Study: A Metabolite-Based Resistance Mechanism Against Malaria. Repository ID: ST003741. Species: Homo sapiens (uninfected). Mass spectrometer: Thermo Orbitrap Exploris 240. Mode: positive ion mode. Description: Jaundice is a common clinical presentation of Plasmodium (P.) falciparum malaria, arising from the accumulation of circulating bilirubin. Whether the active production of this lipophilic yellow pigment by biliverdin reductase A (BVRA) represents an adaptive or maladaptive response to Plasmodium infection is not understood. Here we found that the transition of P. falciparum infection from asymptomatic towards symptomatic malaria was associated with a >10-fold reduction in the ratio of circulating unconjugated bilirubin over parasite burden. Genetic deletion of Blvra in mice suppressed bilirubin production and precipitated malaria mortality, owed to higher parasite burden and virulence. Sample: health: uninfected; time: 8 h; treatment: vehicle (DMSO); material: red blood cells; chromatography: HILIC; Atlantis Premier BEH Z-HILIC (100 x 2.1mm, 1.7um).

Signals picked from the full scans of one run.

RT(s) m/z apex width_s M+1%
461 526.756 1.8e5 18 -
461 144.102 1.6e5 5 -
461 60.526 1.4e5 9 -
461 882.571 1.3e5 12 32
461 282.815 1.3e5 13 -
461 276.871 1.2e5 21 -
461 354.816 9.5e4 28 -
461 752.633 6.1e4 10 -
462 630.687 5.4e5 9 10
462 714.648 4.0e5 8 11
462 378.804 3.6e5 11 -
462 60.304 3.5e5 9 -
462 837.593 1.6e5 12 55
462 69.633 1.2e5 5 -
462 72.712 1.0e5 10 -
462 104.070 9.7e4 7 -
462 836.594 9.6e4 13 -
462 528.754 6.9e4 27 -
462 612.716 6.4e4 25 -
462 754.631 6.0e4 11 -
462 880.075 5.9e4 12 -
463 878.574 4.6e5 12 47
463 294.849 1.6e5 11 -
463 296.841 8.4e4 11 -
463 448.740 7.4e4 13 -
464 207.889 4.9e5 3 -
464 210.882 4.0e5 11 -
464 122.927 2.7e5 5 -
464 206.880 9.4e4 4 -
464 122.929 8.9e4 6 -
464 295.846 8.1e4 10 -
468 190.912 1.1e5 26 -
468 195.122 8.8e4 7 -
468 347.182 6.9e4 15 -
468 415.281 6.0e4 9 28
469 214.084 2.3e5 8 11
469 610.717 9.9e4 19 -
469 315.156 8.0e4 23 -
469 132.102 5.1e5 51 -
469 277.104 5.0e5 20 -
469 233.078 4.3e5 20 9
469 139.123 3.0e5 6 -
469 184.985 2.6e5 6 -
469 357.240 7.3e4 18 27
470 313.852 7.7e4 6 -
470 129.138 6.8e4 30 -
471 166.086 9.7e4 23 -
471 232.810 8.5e4 17 -
471 162.108 6.2e4 5 -
471 316.771 5.7e4 9 -
472 494.811 2.6e5 5 14
472 189.052 1.7e5 24 -
472 470.811 1.2e5 7 -
472 554.772 8.0e4 7 -
472 303.883 7.9e4 5 -
472 210.089 7.6e4 22 -
472 511.837 7.5e4 5 -
472 492.816 6.0e4 6 -
472 537.746 5.8e4 8 -
472 160.181 5.5e4 29 -
473 113.107 4.3e5 13 -
473 368.219 2.2e5 29 -
473 156.042 1.4e5 19 -
473 103.039 1.4e5 7 -
473 190.143 1.1e5 10 -
473 266.151 8.4e4 24 19
473 210.196 6.8e4 33 -
474 264.844 7.0e4 15 -
475 118.086 5.1e5 12 -
475 202.143 1.1e5 14 -
476 231.099 5.7e4 19 -
478 184.180 2.1e5 31 -
478 258.899 8.2e4 17 -
478 198.064 5.9e4 28 -
479 230.079 4.8e5 8 9
479 186.981 1.6e5 30 -
479 242.158 1.2e5 30 -
479 616.175 7.4e4 32 -
480 194.855 8.1e4 28 -
482 146.117 8.3e4 31 -
482 113.107 4.6e5 11 -
482 83.060 2.0e5 42 -
483 115.123 3.8e5 18 -
483 137.046 8.2e4 115 -
486 494.811 4.1e5 4 9
486 470.811 2.5e5 4 -
486 100.112 1.6e5 32 -
486 303.883 1.4e5 7 -
486 511.837 1.3e5 7 -
486 487.837 1.1e5 7 -
486 492.816 8.8e4 10 -
486 535.837 8.5e4 7 -
486 554.772 6.8e4 10 -
486 453.784 6.0e4 7 -
486 537.746 5.9e4 12 -
486 512.821 5.5e4 10 -
487 246.108 7.2e4 15 -
488 293.063 1.5e5 6 -
488 324.077 1.5e5 8 13
488 188.128 1.0e5 32 -
488 103.123 7.2e4 28 -
488 309.141 6.9e4 22 -
488 225.126 5.7e4 30 -
489 260.106 1.7e5 12 16
489 401.904 6.0e4 9 -
489 385.930 6.0e4 6 -
489 275.008 5.8e4 8 -
490 72.081 3.2e5 33 -
490 263.082 2.9e5 9 -
490 147.168 7.6e4 28 -
490 259.142 7.4e4 21 -
490 145.170 7.2e4 30 -
490 231.170 6.2e4 20 -
490 198.052 6.0e4 10 -
491 184.985 4.3e5 26 7
491 130.159 3.3e5 26 -
491 167.013 6.4e4 27 -
491 344.227 6.2e4 30 -
492 112.095 1.0e5 41 -
492 233.982 6.0e4 12 -
493 217.104 1.0e5 16 -
493 240.180 8.4e4 18 -
493 284.206 7.5e4 22 -
493 144.138 7.2e4 32 -
493 438.378 6.1e4 31 -
494 307.143 4.4e5 23 -
494 214.084 2.0e5 7 -
494 185.983 1.3e5 30 -
494 117.138 1.3e5 30 -
494 198.110 9.4e4 7 -
494 89.107 7.0e4 22 -
494 287.080 6.0e4 31 -
494 253.263 5.5e4 33 -
495 190.979 5.7e4 29 -
495 115.123 4.3e5 12 -
495 130.159 3.5e5 6 9
495 143.154 1.3e5 32 -
495 156.149 8.1e4 29 -
495 394.352 5.9e4 28 -
495 374.301 5.6e4 13 -
495 251.185 5.5e4 30 -
496 118.086 5.8e5 9 -
496 113.107 4.8e5 8 7
496 88.075 3.0e5 33 -
496 239.149 2.8e5 30 -
496 375.321 2.2e5 3 20
496 182.165 2.0e5 31 11
496 114.091 1.7e5 30 -
496 112.895 1.4e5 5 -
496 168.069 1.3e5 21 -
496 300.201 1.3e5 29 -
496 90.091 1.2e5 40 -
496 256.175 1.1e5 31 15
496 393.338 9.5e4 5 34
496 116.107 8.9e4 33 -
496 157.133 8.9e4 31 -
496 228.195 8.8e4 21 -
496 204.123 7.9e4 33 -
496 166.086 7.9e4 20 -
496 176.123 7.1e4 10 -
497 195.123 2.8e5 31 8
497 262.128 2.0e5 5 -
497 160.097 1.9e5 7 -
497 102.127 1.9e5 34 -
497 90.055 1.3e5 69 -
497 172.133 1.0e5 33 -
497 261.130 9.9e4 10 -
497 273.138 8.2e4 6 19
497 170.117 6.4e4 33 -
497 122.081 6.4e4 6 -
498 735.992 7.7e4 5 -
498 733.995 7.5e4 6 -
498 731.998 6.6e4 6 -
499 552.059 6.5e4 6 -
500 709.072 4.8e5 6 7
500 717.060 4.8e5 6 6
500 285.047 2.6e5 6 -
500 338.050 1.7e5 6 -
500 283.050 1.6e5 6 -
500 287.044 1.5e5 6 -
500 340.047 1.4e5 6 -
500 179.040 1.3e5 6 -
500 177.043 1.3e5 6 -
500 336.053 8.6e4 6 -
500 721.054 6.3e4 6 -
500 553.058 6.3e4 6 -
500 342.044 5.8e4 6 -
501 707.075 1.1e5 6 -
503 718.021 2.0e5 4 -
503 716.024 1.8e5 4 -
503 720.018 1.4e5 4 -
503 722.015 9.7e4 4 -
503 714.027 7.9e4 4 -
503 290.002 7.9e4 5 -
503 343.005 6.2e4 4 -
503 288.005 6.2e4 3 -
503 291.999 5.5e4 3 -
504 722.976 1.1e5 3 -
505 113.107 3.5e5 10 -
505 102.127 1.8e5 15 -
